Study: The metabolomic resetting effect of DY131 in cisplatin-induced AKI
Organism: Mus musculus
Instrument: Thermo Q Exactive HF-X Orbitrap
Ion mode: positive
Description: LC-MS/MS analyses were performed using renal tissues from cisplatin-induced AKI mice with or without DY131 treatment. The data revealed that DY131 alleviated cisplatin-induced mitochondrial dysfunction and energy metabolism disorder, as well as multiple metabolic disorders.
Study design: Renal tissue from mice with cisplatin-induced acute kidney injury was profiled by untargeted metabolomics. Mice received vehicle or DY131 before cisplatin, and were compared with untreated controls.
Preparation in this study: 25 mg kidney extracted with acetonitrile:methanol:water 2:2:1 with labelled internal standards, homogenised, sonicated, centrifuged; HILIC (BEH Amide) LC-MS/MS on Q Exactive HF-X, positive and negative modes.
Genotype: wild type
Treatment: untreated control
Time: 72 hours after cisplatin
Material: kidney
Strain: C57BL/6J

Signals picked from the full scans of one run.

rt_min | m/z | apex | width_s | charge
3.54 | 159.1 | 1.2e5 | 7 | -
3.54 | 312.1 | 1.1e5 | 5 | -
3.55 | 226.2 | 2.5e5 | 8 | -
3.55 | 211.1 | 1.6e5 | 30 | -
3.55 | 366.3 | 1.1e5 | 4 | -
3.57 | 300.1 | 2.2e5 | 4 | -
3.58 | 580.4 | 3.7e5 | 4 | -
3.58 | 585.5 | 2.4e5 | 4 | -
3.58 | 199.1 | 4.7e4 | 6 | -
3.60 | 885.5 | 1.8e5 | 5 | -
3.60 | 156.1 | 5.1e4 | 6 | -
3.61 | 883.5 | 3.5e5 | 4 | -
3.61 | 859.5 | 3.5e5 | 4 | -
3.61 | 120.0 | 2.9e5 | 4 | -
3.61 | 195.1 | 2.1e5 | 4 | -
3.61 | 452.3 | 8.5e4 | 5 | -
3.63 | 315.1 | 2.8e5 | 10 | -
3.63 | 183.1 | 1.8e5 | 5 | -
3.63 | 856.5 | 7.7e4 | 5 | -
3.64 | 834.5 | 2.7e5 | 7 | -
3.64 | 333.1 | 1.8e5 | 15 | -
3.64 | 840.6 | 1.4e5 | 7 | -
3.67 | 603.5 | 3.7e5 | 7 | 1
3.69 | 562.3 | 2.7e5 | 4 | -
3.69 | 80.0 | 5.9e4 | 12 | -
3.70 | 444.4 | 3.3e5 | 4 | -
3.70 | 132.1 | 2.0e5 | 6 | -
3.70 | 337.3 | 1.4e5 | 7 | -
3.72 | 577.5 | 1.7e5 | 6 | -
3.72 | 313.3 | 1.3e5 | 6 | -
3.72 | 187.1 | 6.8e4 | 14 | -
3.72 | 198.1 | 5.0e4 | 8 | -
3.73 | 594.3 | 1.7e5 | 4 | -
3.75 | 762.5 | 2.6e5 | 5 | -
3.75 | 384.3 | 1.8e5 | 4 | -
3.75 | 216.1 | 1.5e5 | 7 | -
3.76 | 341.3 | 3.1e5 | 5 | 1
3.76 | 760.5 | 2.1e5 | 5 | -
3.78 | 339.3 | 2.4e5 | 4 | -
3.78 | 116.1 | 5.5e4 | 6 | -
